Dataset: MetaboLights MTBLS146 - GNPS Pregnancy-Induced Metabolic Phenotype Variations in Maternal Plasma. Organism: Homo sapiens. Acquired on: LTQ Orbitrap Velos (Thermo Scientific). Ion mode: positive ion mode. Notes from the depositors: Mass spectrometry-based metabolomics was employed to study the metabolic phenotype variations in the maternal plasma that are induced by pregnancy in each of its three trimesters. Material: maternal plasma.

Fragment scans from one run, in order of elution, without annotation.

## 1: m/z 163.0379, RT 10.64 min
107.0954 13
131.0710 15
133.1045 100
134.1439 7
135.0749 30
145.0514 8

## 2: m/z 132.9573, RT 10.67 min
87.0982 13
89.0044 100
91.0694 7
93.1086 5
101.0775 99
105.1366 98

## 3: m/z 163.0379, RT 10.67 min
121.1259 9
130.9904 17
133.0726 100
134.0922 12
135.0927 30
145.0949 16
149.0902 11

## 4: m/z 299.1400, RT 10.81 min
198.0957 6
211.1295 5
212.1549 6
225.1657 6
226.1517 9
238.1760 7
239.1855 15
240.1822 19
253.2194 5
254.1880 16
255.2198 12
256.1794 7
257.1999 13
271.2346 100
272.2297 7
281.2146 8
282.1835 14
284.1770 25

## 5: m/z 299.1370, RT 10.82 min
198.1200 5
211.2014 5
212.1736 7
225.1610 5
226.1599 12
227.2108 5
238.2403 9
239.2044 17
240.2020 21
253.2944 5
254.2272 17
255.2363 14
256.2116 9
257.2311 17
269.2219 6
271.2368 100
272.2344 13
281.2494 10
282.2390 18
284.2147 26

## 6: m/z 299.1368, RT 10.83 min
198.1037 6
211.1245 6
212.1397 7
225.1496 7
226.1165 13
227.1702 6
238.1599 7
239.1801 17
240.1580 22
253.2073 7
254.1797 17
255.2044 18
256.2087 7
257.1701 16
269.1922 5
271.1971 100
272.1845 12
281.2336 11
282.1692 19
284.1933 29

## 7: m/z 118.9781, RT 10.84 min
87.1103 12
88.9868 100
105.0965 4

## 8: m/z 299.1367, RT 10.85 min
198.1009 7
211.1258 5
212.1659 8
225.1163 6
226.1383 13
227.1547 7
238.1754 7
239.1534 17
240.1769 21
253.1733 6
254.1849 16
255.2164 17
256.1704 6
257.2071 16
269.2288 4
271.2232 100
272.2103 11
281.2442 11
282.2265 16
284.1914 28

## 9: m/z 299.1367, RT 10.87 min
198.1495 7
211.1266 5
212.1660 9
225.1569 8
226.1486 15
227.1472 6
238.1736 8
239.1654 21
240.1475 25
253.1865 6
254.1744 16
255.1932 20
256.1912 8
257.1719 18
269.1710 5
271.1900 100
272.1877 12
281.1557 11
282.1409 18
284.1865 32
285.1529 5

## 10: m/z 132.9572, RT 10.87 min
87.0063 7
88.0448 5
88.9521 66
91.0971 5
101.0169 65
105.0883 100

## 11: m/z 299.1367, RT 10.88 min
198.1102 6
211.1439 6
212.1553 8
225.1359 7
226.1656 15
227.1741 6
238.1812 6
239.1704 19
240.1819 21
253.2082 7
254.2184 15
255.2278 16
256.2021 8
257.1958 18
269.1808 4
271.2256 100
272.2418 12
281.2421 11
282.2842 15
284.1965 28
285.1756 4

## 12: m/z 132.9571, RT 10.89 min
86.0674 6
87.0213 10
88.9167 80
91.1292 8
101.0158 73
105.0799 100

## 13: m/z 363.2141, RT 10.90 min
121.1297 14
147.1541 5
171.1543 4
175.1822 4
223.1961 7
225.1792 5
239.2509 5
241.2393 9
249.2648 9
251.2643 10
267.2850 29
269.2700 17
279.2795 8
285.2731 6
291.2922 18
297.3105 27
299.2997 5
309.2806 62
315.3243 7
327.2882 100
327.9234 4
345.3238 58

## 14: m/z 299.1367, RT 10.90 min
198.1252 6
211.1303 6
212.1391 9
225.1455 6
226.1732 14
227.1544 7
238.1624 6
239.1633 18
240.1856 24
253.1859 6
254.2079 16
255.2265 17
256.1994 7
257.2307 18
269.1884 5
271.2387 100
272.2089 11
281.2322 13
282.1887 17
284.1651 28

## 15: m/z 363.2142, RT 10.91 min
121.0819 13
223.1960 6
225.1966 5
239.2961 4
241.2269 8
251.2370 9
263.2875 5
267.2692 27
269.2849 15
273.2194 4
279.2618 8
281.2405 15
285.2708 6
291.2816 18
297.2802 22
309.2785 58
315.3011 10
327.3187 100
345.3041 54

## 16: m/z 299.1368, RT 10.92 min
198.0974 6
211.1609 5
212.1677 8
225.1500 8
226.1294 14
227.2429 5
238.1952 8
239.1680 17
240.1550 22
253.1806 6
254.2274 15
255.2126 17
256.2078 9
257.2027 17
271.2201 100
272.2015 14
281.2252 11
282.2188 16
284.2013 27
285.1978 4

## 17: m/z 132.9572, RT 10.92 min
89.0023 79
91.1100 9
93.1080 5
101.0075 60
105.1110 100
106.0055 5

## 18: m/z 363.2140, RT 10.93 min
121.1053 11
223.1989 5
241.1692 8
249.2486 8
251.2297 8
263.2529 5
267.2365 24
269.2243 15
279.2338 8
281.2105 15
285.2381 6
291.2489 19
297.2471 20
299.3510 6
309.2830 57
315.2467 6
327.2780 100
345.2534 51

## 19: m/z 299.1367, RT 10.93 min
198.1161 7
211.1456 6
212.1411 8
225.1599 7
226.1684 14
227.1762 6
238.2190 6
239.1941 20
240.1989 26
253.1809 6
254.2097 14
255.2525 19
256.2405 8
257.2287 18
271.2372 100
272.2112 13
281.2498 14
282.2103 16
284.1953 27

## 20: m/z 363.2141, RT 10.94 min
121.1146 12
209.1442 4
223.2096 5
225.2315 5
239.2511 5
241.2273 7
249.2293 10
251.2608 8
267.2290 29
269.2565 13
279.2646 8
281.2738 17
285.3495 6
291.2802 16
297.2961 25
299.3045 6
309.3115 63
315.3531 8
327.2985 100
345.3029 53

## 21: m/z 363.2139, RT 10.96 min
121.1219 13
147.1576 5
223.1741 6
225.2803 7
239.2155 6
241.2480 7
249.2254 8
251.2266 9
263.2318 6
267.2770 31
269.2524 16
273.2716 4
279.2962 7
281.2793 16
285.2932 7
291.3025 19
297.3069 25
299.3388 6
309.3036 66
315.3209 7
327.3215 100
345.2971 61

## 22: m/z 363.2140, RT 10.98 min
121.1102 13
187.1258 5
223.2543 8
225.1537 5
239.1927 4
241.2264 7
249.2224 8
251.2175 8
263.3141 5
267.2596 30
269.2518 15
279.2045 8
281.2668 18
285.2634 8
291.2820 18
297.2771 23
299.2766 6
309.2848 66
315.2988 7
327.2689 100
327.9289 4
345.3015 59

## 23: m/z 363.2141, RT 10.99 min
121.1220 12
187.2353 4
209.2071 5
223.1946 6
225.1890 5
241.2065 9
249.2288 9
251.1878 7
263.2596 4
267.2561 28
269.2520 15
279.2226 7
281.2375 16
285.3100 7
291.2525 16
297.2715 20
299.2840 6
309.2884 59
315.2678 6
327.2844 100
344.6829 4
345.3265 59

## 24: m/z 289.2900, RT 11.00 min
89.1074 4
102.1423 9
106.1099 100
107.1122 13
244.2987 7

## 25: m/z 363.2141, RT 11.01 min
121.1390 13
147.1514 4
187.1616 4
209.1731 5
223.1843 5
225.1935 5
241.2759 8
249.2551 8
251.2780 9
263.2510 5
267.2639 29
269.3116 15
279.2607 7
281.2854 17
285.2905 7
291.2549 19
297.2942 23
299.3259 6
309.2901 58
315.3096 7
327.3024 100
345.3309 56

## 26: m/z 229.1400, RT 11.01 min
111.1396 8
129.0369 28
147.0649 43
183.1327 4
187.0986 8
193.0787 12
194.1175 10
197.1251 14
199.0019 8
201.1808 7
211.1143 100
212.2413 11

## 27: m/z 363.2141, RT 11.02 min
121.1496 13
147.1475 4
187.1379 5
201.1472 5
209.1553 5
223.1653 6
225.2083 6
241.1899 9
249.2257 8
251.2292 8
263.2615 6
267.2667 30
269.2664 16
279.2704 9
285.2655 7
291.2881 19
297.2899 22
299.2658 6
309.2887 62
315.3095 7
327.2770 100
345.3128 61

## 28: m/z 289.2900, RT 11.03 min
89.1171 12
102.1370 100
107.1249 34

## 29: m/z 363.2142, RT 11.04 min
121.0895 13
187.0736 5
223.1536 6
225.1826 6
239.2950 5
241.1746 8
249.1983 8
251.1940 9
263.2065 5
267.2046 31
269.2439 16
279.2134 8
281.2307 18
285.2388 6
291.2326 19
297.2421 23
299.2638 6
300.3508 5
309.2516 64
315.2439 8
327.2348 100
345.2527 59

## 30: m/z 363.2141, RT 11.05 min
121.1144 11
147.1056 5
223.1807 6
225.1663 6
239.2005 4
241.2711 9
249.2443 9
251.2430 9
263.2057 6
267.2386 30
269.2501 17
279.2445 7
281.2671 18
285.2686 7
291.2626 17
297.2744 22
299.2957 6
309.2964 63
315.3148 8
327.3125 100
345.3049 56

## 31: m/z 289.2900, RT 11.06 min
88.1132 21
102.1384 11
106.1123 52
270.3129 100

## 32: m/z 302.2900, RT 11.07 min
103.1188 6
104.1156 23
131.1357 16
132.1350 64
141.1179 5
150.1121 6
155.1575 5
158.1526 8
173.1510 15
176.1688 5
183.1909 23
201.1709 100
202.1628 42
207.1918 6
228.2448 9
246.2908 17
258.1405 4
285.2633 94

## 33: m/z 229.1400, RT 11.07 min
111.0496 5
129.0701 18
141.1625 4
147.1065 31
152.1044 6
176.0735 43
187.1230 4
193.2165 8
194.1132 91
197.1318 6
198.9905 5
201.1311 6
211.1609 100
212.1642 75

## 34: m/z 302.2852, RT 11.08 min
103.1048 12
104.0941 29
131.1091 19
132.0988 78
141.1044 6
150.1410 7
155.1946 5
158.1514 9
173.1082 11
176.1521 9
183.1372 22
201.1344 100
202.1414 40
220.1895 5
246.2627 19
285.2329 68

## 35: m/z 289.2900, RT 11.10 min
89.1218 34
107.1313 100
272.0199 15

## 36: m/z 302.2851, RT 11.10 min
103.1193 12
104.1205 31
131.1140 22
132.1022 92
150.1932 7
158.1682 14
173.1662 13
176.1639 10
183.1512 19
201.1849 100
202.1530 46
207.2614 4
220.2087 4
228.2560 8
246.2704 16
285.2791 63

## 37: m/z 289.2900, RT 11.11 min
88.1202 100
107.1437 22
271.9858 5

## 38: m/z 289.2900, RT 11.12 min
88.1190 40
106.1331 100
271.3360 32

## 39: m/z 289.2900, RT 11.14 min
88.0990 39
102.1334 17
106.1276 100
107.1367 14

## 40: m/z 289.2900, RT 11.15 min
102.1387 18
106.1331 100
107.1183 9

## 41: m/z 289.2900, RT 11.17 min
88.1032 24
102.1261 12
106.1374 61
107.1026 7
244.2982 7
270.3361 100
271.3101 32

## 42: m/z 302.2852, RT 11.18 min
103.0958 9
104.1124 27
131.1037 19
132.1037 87
150.0883 7
155.1504 4
158.1353 11
173.1356 11
176.1589 9
183.1700 19
201.1613 100
202.1512 43
220.2296 5
228.2571 7
246.2704 17
258.2575 4
285.2735 42

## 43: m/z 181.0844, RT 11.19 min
93.1162 9
107.0867 8
121.1254 10
135.1015 22
139.0519 48
149.0655 6
153.0914 100
163.0825 93
164.1589 4

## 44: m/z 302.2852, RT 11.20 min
103.0764 12
104.0673 29
131.1116 19
132.0900 84
150.0942 8
155.1689 5
158.1395 12
173.1318 13
176.1487 9
183.1667 20
201.1420 100
202.1287 39
220.2080 4
228.2282 10
246.2467 17
284.3181 10
285.2409 43

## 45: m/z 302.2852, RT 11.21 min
90.0809 4
103.1041 11
104.0797 33
131.1223 20
132.0935 85
150.0833 7
155.1412 5
158.1246 12
173.1337 13
176.1405 10
183.1442 21
201.1629 100
202.1339 49
228.2435 8
246.2467 15
284.3319 9
285.2390 38

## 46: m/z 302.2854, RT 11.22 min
103.1076 10
104.0991 27
131.1456 20
132.1160 81
141.1275 4
150.0967 7
155.1857 5
158.1558 12
159.1855 5
173.1397 15
183.1482 20
201.1553 100
202.1418 40
228.2214 9
246.2964 16
284.2256 8
285.2587 30

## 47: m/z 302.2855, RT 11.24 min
90.0793 4
103.0989 13
104.1136 30
131.1131 21
132.1164 85
150.0808 8
155.1402 5
158.1570 13
173.1272 14
183.1651 23
201.1495 100
202.1492 42
228.2466 10
246.2699 17
285.2175 32

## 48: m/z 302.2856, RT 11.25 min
103.1044 12
104.1049 33
131.1191 21
132.0835 81
150.1135 6
155.1192 5
158.1564 10
173.1512 12
176.1470 9
183.1672 22
201.1269 100
202.1567 42
228.2079 9
246.2636 18
285.2841 28

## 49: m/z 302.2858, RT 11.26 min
103.1421 12
131.1519 21
132.1470 91
141.1407 5
150.1719 8
155.1711 5
158.1747 13
173.2042 14
176.2019 9
183.1789 21
201.1938 100
202.1906 46
228.2758 10
246.3059 16
285.2601 22

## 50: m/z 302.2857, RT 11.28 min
103.1415 12
104.1041 30
131.1324 21
132.1109 87
141.1233 4
150.0913 7
155.0876 5
158.1682 13
173.1354 14
176.1571 10
183.1620 21
201.1655 100
202.1497 42
219.1595 4
220.2061 5
228.2616 10
246.2433 18
285.2662 21

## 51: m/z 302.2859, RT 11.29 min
90.0634 5
103.0903 12
104.0967 32
131.1119 24
132.0988 93
150.0941 7
155.1985 5
158.1281 13
173.1406 13
176.1690 9
183.1101 22
201.1408 100
202.1484 43
220.2322 4
228.2129 8
246.2560 17
284.3489 7
285.2391 20

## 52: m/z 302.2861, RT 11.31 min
90.1095 4
103.1055 13
104.1263 32
131.1355 24
132.1088 96
150.1151 7
155.1683 5
158.1460 13
173.1715 15
176.1327 10
183.1488 21
201.1452 100
202.1640 46
228.2665 9
284.3553 8
285.2723 17

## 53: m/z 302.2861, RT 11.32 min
90.1257 4
103.1338 14
104.1416 35
131.1424 25
132.1179 100
150.1365 8
155.1920 5
158.1450 14
173.1486 12
176.1746 11
183.1554 22
201.1795 98
202.1819 44
220.1692 5
228.2741 10
246.2758 14
285.2880 15

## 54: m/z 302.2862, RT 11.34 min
90.0834 4
103.1176 15
104.1000 36
115.0723 5
131.1093 26
132.1032 100
141.1235 4
150.0779 8
155.0890 5
158.1376 17
173.1290 16
176.1309 12
183.1344 24
201.1411 100
202.1491 43
220.1795 5
228.2412 11
246.2368 19
284.3480 7
285.2204 12

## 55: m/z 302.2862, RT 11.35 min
103.0707 14
104.0719 35
131.1074 25
132.1218 98
150.0818 9
155.1266 5
158.1388 15
173.1295 14
176.1015 10
183.1152 20
201.1515 100
202.1496 40
220.2611 4
228.1934 7
246.2759 15
284.3038 7
285.2594 8

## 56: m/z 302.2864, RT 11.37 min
90.0921 4
103.0662 15
104.1003 36
131.1176 28
132.1081 100
150.1152 7
158.1490 17
173.1435 12
176.0927 8
183.1575 18
201.1414 91
202.1570 41
220.2592 4
246.2993 16
284.3477 9
285.2427 6

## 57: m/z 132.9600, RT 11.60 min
88.9964 71
101.0683 100
105.1240 24

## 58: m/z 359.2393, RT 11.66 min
185.0611 29
269.1958 4
271.2210 5
285.2073 4
299.0332 100
303.2483 12
313.2152 18
315.2175 15
317.1935 5
327.2849 35
329.2621 8
331.2892 9
341.3072 64
342.3745 6

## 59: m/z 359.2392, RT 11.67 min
167.0713 6
185.1134 33
217.2706 4
247.2466 4
285.2253 8
299.1013 100
300.7733 6
303.3379 10
313.2643 7
314.2615 4
315.2900 17
317.1632 8
327.3609 31
341.3695 65

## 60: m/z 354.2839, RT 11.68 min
103.1008 100
175.0905 82
337.3136 20

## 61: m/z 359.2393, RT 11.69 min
167.1782 8
185.1626 28
247.2875 5
297.3107 7
299.1218 100
301.1585 5
303.2053 8
312.2976 6
313.2527 9
315.3594 10
316.3377 4
317.2209 4
327.3665 24
341.3905 50
344.3916 5

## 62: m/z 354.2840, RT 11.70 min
103.1115 100
175.1072 86
337.3467 21

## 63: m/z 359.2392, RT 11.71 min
185.1979 29
299.0445 100
299.7041 6
301.1008 7
303.2427 13
312.2201 7
313.2398 20
315.3541 11
327.2354 38
329.1045 7
341.2961 45
